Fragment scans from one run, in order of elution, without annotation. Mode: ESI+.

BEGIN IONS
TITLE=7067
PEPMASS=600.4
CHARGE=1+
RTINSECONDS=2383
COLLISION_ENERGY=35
183.2 87
203.3 143
221.2 999
222.2 362
287.3 94
299.2 141
300.2 97
366.2 99
391.3 287
392.3 232
419.3 200
420.3 136
427.4 145
428.4 138
507.2 179
508.4 298
581.4 317
582.3 489
END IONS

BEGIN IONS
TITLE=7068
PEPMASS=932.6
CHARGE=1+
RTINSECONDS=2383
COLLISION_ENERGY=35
261.4 691
608.8 752
653.1 317
694.0 448
698.5 300
722.5 201
770.5 999
802.0 543
875.5 283
915.4 481
END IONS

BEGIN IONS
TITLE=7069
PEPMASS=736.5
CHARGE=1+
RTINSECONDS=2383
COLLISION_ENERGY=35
595.4 999
END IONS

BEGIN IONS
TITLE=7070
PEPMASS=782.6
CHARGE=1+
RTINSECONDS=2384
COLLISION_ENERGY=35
274.7 383
415.8 66
476.2 240
493.3 88
502.4 999
550.4 98
553.5 900
596.8 227
609.2 135
619.3 66
626.1 102
641.3 428
707.8 325
736.4 256
750.2 153
764.0 194
764.6 166
765.4 155
END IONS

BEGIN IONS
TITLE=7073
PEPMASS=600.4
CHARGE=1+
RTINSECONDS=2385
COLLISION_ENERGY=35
203.2 130
211.1 77
221.2 999
222.1 490
247.1 126
299.3 102
365.1 77
391.4 208
392.3 287
419.5 117
420.4 74
427.3 83
428.3 181
507.3 140
508.4 380
564.5 77
581.5 98
582.4 429
END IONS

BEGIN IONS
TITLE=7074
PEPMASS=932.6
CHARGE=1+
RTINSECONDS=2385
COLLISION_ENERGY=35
484.8 219
526.3 999
535.5 313
653.2 346
654.5 82
801.3 313
856.7 490
END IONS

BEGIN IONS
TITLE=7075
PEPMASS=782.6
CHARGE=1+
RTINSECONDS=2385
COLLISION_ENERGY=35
360.3 220
364.9 410
369.4 199
433.1 168
469.0 186
471.1 498
478.3 162
502.4 999
520.4 991
571.5 249
599.5 211
643.1 805
652.0 195
654.4 289
670.4 206
702.4 200
732.1 317
738.7 196
END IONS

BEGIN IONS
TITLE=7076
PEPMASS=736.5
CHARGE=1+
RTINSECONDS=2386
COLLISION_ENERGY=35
595.4 999
END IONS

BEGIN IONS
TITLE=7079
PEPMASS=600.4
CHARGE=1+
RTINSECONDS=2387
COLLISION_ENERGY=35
203.3 142
209.3 82
221.2 999
222.2 365
247.2 83
299.2 107
366.3 102
391.3 320
392.4 249
419.3 136
420.3 108
427.3 149
428.3 246
507.3 159
508.3 354
564.4 118
581.3 282
582.4 499
END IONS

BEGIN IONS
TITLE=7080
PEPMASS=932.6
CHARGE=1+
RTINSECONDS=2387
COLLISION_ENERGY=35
306.3 705
318.9 510
653.5 762
655.6 875
770.4 290
863.0 218
889.6 830
915.7 999
END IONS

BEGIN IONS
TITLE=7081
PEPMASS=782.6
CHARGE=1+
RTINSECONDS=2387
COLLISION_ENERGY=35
249.1 144
381.2 92
416.2 107
471.9 85
502.3 999
503.0 235
506.2 69
520.3 75
557.1 89
597.1 218
599.4 489
610.3 175
641.5 388
682.4 149
735.0 117
736.4 107
764.5 121
765.3 93
END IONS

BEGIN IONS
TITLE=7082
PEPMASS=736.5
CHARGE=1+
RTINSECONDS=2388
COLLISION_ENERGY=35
595.3 999
END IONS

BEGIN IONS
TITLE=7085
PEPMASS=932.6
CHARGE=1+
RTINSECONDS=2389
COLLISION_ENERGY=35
335.3 729
434.3 999
486.6 233
681.8 129
751.9 378
803.5 593
885.8 812
END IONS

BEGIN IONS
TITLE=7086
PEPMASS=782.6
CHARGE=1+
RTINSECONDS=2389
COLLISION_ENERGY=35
304.7 300
371.3 210
460.8 228
474.9 296
502.3 646
506.7 260
518.4 269
520.3 999
571.0 269
587.5 227
599.3 241
603.1 225
620.7 308
641.6 221
694.4 439
737.1 296
750.0 196
762.4 236
END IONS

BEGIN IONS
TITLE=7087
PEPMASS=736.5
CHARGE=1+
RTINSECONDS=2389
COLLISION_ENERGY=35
595.3 999
END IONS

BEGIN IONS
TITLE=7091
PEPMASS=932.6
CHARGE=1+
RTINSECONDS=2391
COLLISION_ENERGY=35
395.7 117
490.3 962
653.6 316
681.6 185
692.9 447
724.5 230
793.2 605
840.1 163
851.8 999
872.9 433
915.1 513
END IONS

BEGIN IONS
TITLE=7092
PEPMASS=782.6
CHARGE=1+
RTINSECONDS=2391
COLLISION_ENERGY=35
426.2 73
451.0 103
460.7 211
479.5 102
502.5 999
520.3 146
554.0 243
596.4 61
597.7 112
609.3 100
633.0 211
641.6 144
642.3 77
651.8 70
693.8 57
735.8 94
762.0 131
764.2 311
END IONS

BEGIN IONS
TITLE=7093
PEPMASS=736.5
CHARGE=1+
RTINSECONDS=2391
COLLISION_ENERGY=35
595.4 999
END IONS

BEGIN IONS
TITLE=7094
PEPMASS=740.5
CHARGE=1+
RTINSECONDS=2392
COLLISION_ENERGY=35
599.4 999
END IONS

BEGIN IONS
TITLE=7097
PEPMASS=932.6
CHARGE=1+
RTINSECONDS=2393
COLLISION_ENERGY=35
336.1 821
562.4 184
653.5 659
724.3 169
752.2 185
770.3 506
873.0 999
873.8 249
END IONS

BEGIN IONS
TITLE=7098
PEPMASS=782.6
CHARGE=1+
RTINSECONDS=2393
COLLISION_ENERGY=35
292.5 150
363.2 75
385.4 133
442.7 122
443.5 169
468.8 171
502.3 999
520.2 262
525.0 86
555.2 173
609.5 137
619.2 184
652.1 287
670.7 151
708.1 269
736.4 500
750.2 76
765.8 90
END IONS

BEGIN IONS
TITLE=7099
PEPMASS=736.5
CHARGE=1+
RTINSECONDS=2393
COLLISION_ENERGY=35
595.4 999
END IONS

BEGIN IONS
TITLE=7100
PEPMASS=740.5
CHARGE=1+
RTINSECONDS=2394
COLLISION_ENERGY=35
599.4 999
END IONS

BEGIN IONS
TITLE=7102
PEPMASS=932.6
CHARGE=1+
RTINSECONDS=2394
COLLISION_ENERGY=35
395.2 588
546.4 219
603.4 679
641.4 488
655.2 242
681.5 999
769.4 118
770.4 303
771.7 715
841.8 173
886.7 256
914.6 461
923.5 493
END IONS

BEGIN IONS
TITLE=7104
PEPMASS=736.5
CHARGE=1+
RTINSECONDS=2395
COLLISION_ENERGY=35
595.4 999
END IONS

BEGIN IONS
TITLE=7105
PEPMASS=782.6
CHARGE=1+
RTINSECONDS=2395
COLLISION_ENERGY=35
291.5 72
306.7 160
477.1 200
479.5 159
500.0 47
502.3 999
520.3 221
549.5 56
599.4 152
613.7 72
620.5 302
637.1 214
641.3 119
655.0 62
700.6 128
715.3 121
727.5 141
764.6 109
END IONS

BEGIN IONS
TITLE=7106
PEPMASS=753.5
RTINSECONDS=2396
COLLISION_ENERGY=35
327.0 203
347.0 170
385.1 271
405.1 347
517.5 607
526.3 153
553.2 695
575.5 999
580.4 265
598.1 744
612.3 491
644.5 210
656.4 349
657.6 440
679.3 297
699.6 759
717.6 681
735.3 997
END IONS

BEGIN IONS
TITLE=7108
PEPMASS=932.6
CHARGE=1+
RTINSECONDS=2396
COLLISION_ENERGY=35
382.0 357
495.3 384
532.1 383
683.3 175
715.1 253
806.7 999
824.1 268
840.5 542
848.4 245
877.1 164
882.3 522
914.5 118
END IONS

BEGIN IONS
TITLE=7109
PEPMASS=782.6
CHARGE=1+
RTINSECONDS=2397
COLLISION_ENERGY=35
222.0 166
372.4 141
457.6 124
502.3 999
504.4 201
520.2 545
599.7 170
620.3 202
641.4 104
667.1 94
671.7 118
690.0 430
698.4 133
720.3 93
736.7 189
746.4 235
754.3 174
765.8 282
END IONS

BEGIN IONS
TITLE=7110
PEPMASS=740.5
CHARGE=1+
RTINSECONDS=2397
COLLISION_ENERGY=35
599.4 999
END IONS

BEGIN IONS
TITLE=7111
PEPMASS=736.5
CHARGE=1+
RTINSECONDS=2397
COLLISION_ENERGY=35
595.4 999
END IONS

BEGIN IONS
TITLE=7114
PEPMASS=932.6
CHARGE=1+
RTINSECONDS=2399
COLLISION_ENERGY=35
347.2 204
405.1 194
429.1 678
453.4 217
502.7 196
518.0 218
533.4 270
600.4 297
607.5 385
644.2 562
653.0 639
654.2 999
722.0 792
917.1 378
END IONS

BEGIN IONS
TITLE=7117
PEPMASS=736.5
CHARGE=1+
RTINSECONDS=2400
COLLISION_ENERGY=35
595.4 999
END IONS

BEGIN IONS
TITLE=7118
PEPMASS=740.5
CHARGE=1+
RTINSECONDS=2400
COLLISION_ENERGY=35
599.4 999
END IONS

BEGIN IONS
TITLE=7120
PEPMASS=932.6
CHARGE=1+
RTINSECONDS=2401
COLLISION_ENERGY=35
377.3 390
443.3 479
592.7 582
637.3 251
803.2 999
862.4 360
914.3 678
END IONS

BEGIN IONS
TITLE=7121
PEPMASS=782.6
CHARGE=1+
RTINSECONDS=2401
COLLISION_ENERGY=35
280.0 112
337.3 293
436.1 184
452.2 204
502.4 999
520.4 570
579.3 194
586.4 166
605.2 239
607.7 196
610.3 109
625.0 141
641.3 293
702.8 143
708.3 222
709.0 199
715.0 183
738.5 252
END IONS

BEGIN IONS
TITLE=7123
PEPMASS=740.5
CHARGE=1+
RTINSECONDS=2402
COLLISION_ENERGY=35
599.5 999
END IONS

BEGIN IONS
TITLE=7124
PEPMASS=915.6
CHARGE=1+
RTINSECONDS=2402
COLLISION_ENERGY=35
345.1 253
350.3 673
521.5 223
560.8 440
579.0 150
588.2 736
615.6 476
619.2 380
631.6 331
654.5 264
752.6 980
775.7 999
869.2 737
879.2 919
897.5 354
END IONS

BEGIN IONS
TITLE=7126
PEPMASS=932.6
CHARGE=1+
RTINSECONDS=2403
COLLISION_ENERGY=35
487.5 262
519.3 127
681.4 290
751.5 999
755.4 310
897.5 196
915.6 558
END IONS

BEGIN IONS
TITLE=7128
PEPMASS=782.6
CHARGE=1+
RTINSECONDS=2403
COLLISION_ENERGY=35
385.3 45
455.1 177
497.4 121
501.8 60
502.5 999
520.6 203
526.1 48
553.5 252
595.1 50
597.4 100
599.3 451
610.4 215
668.6 164
685.0 236
708.4 185
723.3 60
763.0 154
764.6 94
END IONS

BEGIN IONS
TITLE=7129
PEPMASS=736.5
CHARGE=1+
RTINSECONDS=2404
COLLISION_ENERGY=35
595.3 999
END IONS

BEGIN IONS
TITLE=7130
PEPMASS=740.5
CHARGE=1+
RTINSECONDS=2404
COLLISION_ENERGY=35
599.4 999
END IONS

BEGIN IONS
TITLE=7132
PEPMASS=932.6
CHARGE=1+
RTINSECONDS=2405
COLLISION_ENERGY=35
330.1 933
603.2 861
608.3 454
654.2 391
694.9 421
716.0 671
897.4 999
END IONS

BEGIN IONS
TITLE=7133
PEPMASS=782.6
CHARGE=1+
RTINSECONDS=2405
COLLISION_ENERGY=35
285.5 68
408.0 84
457.1 115
502.2 999
520.5 237
554.2 353
569.5 70
595.2 48
607.1 75
610.6 177
619.9 48
641.7 67
651.7 166
653.0 87
677.4 104
736.3 53
763.8 110
764.8 142
END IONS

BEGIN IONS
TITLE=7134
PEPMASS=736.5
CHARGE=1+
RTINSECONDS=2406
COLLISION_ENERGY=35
594.8 64
595.4 999
END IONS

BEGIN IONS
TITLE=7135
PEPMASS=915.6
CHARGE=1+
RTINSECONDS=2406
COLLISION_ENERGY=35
530.5 340
567.2 906
571.1 503
589.1 466
602.5 243
637.2 852
650.9 326
653.9 999
655.7 155
703.3 82
735.1 138
753.2 406
800.6 839
848.4 981
879.5 452
897.5 295
END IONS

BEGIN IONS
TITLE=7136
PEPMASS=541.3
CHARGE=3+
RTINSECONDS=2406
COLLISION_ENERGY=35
491.3 124
509.7 108
525.5 61
680.1 65
736.5 999
END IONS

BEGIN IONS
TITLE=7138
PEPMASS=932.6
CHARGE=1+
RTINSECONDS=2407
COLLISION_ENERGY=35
546.3 167
674.4 148
683.2 272
893.1 559
909.1 999
END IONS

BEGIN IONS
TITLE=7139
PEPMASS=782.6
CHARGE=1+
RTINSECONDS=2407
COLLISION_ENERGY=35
235.3 102
352.2 280
415.9 169
487.2 303
502.5 999
520.4 550
558.8 170
599.6 266
609.3 83
620.7 83
641.8 91
692.5 88
693.7 85
709.1 261
721.9 431
736.4 145
762.4 73
764.1 90
END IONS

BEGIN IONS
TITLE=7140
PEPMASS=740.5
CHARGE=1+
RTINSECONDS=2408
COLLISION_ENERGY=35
599.4 999
END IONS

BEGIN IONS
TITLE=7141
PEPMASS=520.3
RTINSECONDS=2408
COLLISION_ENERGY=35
184.1 999
502.3 592
END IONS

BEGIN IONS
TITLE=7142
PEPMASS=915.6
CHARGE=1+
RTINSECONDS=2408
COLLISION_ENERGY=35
274.1 92
427.2 319
457.3 367
566.6 999
609.2 331
637.2 280
677.1 210
753.1 452
830.4 279
841.5 488
869.5 586
878.8 658
897.4 953
END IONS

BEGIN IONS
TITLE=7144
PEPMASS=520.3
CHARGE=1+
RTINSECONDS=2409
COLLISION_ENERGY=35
184.1 999
502.3 582
END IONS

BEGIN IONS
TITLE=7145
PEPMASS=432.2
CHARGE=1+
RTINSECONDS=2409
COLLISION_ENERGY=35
415.0 999
END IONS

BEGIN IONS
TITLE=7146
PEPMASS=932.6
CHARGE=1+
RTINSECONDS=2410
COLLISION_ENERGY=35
273.9 806
333.3 946
353.3 366
365.0 806
760.2 476
767.3 999
770.4 646
791.5 345
811.2 423
869.5 195
897.4 377
914.4 750
END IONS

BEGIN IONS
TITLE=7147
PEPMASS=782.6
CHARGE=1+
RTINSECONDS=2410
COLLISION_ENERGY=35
477.2 103
502.3 999
520.3 416
553.6 370
583.0 208
595.5 109
616.5 174
628.4 109
670.4 113
678.1 169
681.5 144
693.3 153
705.0 177
719.2 208
721.5 182
747.3 203
755.6 110
764.2 899
END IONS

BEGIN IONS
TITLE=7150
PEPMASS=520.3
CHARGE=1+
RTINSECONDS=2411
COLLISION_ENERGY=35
184.2 999
502.3 637
END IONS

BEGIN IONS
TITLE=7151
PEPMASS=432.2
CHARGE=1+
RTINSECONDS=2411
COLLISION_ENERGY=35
415.0 999
END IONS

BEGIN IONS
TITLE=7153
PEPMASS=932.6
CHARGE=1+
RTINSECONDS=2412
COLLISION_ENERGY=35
317.1 168
358.5 135
455.4 624
517.1 169
519.4 261
577.2 671
647.2 999
654.3 503
655.1 141
781.5 408
877.6 358
887.9 380
891.4 221
END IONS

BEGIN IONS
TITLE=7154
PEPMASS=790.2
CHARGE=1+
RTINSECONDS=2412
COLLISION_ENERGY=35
308.1 346
376.0 999
510.4 57
564.6 50
609.2 61
690.1 54
723.8 105
771.5 106
END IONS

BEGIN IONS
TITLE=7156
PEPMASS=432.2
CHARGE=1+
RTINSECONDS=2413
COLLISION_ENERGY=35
414.5 162
415.2 999
END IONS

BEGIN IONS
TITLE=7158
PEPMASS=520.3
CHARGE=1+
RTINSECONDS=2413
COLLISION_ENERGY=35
184.2 999
502.3 610
END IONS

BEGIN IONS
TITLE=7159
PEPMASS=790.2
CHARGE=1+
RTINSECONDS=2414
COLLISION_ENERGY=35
308.0 280
376.0 999
649.3 52
END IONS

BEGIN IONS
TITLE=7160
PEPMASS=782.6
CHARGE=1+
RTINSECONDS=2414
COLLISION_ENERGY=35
318.5 140
488.0 83
495.9 221
502.2 999
520.4 895
597.5 271
605.5 107
610.4 237
620.7 96
630.2 128
641.3 637
648.4 329
693.3 65
704.5 55
707.8 222
708.4 265
718.1 269
736.7 72
END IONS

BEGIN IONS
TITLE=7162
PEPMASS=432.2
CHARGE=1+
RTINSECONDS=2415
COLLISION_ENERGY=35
415.0 999
END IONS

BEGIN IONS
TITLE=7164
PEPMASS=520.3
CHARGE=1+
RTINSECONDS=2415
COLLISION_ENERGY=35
184.2 999
502.3 625
END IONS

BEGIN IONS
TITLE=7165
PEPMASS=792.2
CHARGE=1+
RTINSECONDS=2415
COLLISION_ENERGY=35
246.5 41
310.1 413
348.7 56
377.2 244
377.9 999
618.3 46
773.2 90
END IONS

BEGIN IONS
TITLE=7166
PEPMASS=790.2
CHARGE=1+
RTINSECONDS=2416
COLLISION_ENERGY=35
265.9 67
308.1 357
376.0 999
553.6 43
772.0 73
END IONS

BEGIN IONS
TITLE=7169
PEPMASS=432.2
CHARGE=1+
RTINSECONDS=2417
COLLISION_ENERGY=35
414.5 217
415.2 999
END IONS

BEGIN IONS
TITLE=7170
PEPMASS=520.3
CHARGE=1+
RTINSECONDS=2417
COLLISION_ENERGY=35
184.1 999
502.3 610
END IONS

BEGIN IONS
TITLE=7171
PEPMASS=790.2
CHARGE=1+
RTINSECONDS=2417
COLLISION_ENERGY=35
308.0 296
375.9 999
648.5 56
END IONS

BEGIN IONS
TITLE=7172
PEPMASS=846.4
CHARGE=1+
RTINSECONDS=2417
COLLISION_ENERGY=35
424.3 109
503.4 453
568.5 101
597.5 119
609.7 307
626.5 134
652.6 117
680.3 404
688.2 164
701.3 126
715.4 592
758.5 105
772.1 999
808.3 101
810.5 155
823.1 161
828.3 334
829.0 206
END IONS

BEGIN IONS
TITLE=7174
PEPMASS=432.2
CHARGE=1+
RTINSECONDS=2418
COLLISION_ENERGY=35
414.5 138
415.2 999
END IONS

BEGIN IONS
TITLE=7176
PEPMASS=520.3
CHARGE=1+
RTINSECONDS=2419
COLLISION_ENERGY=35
184.1 999
502.3 611
END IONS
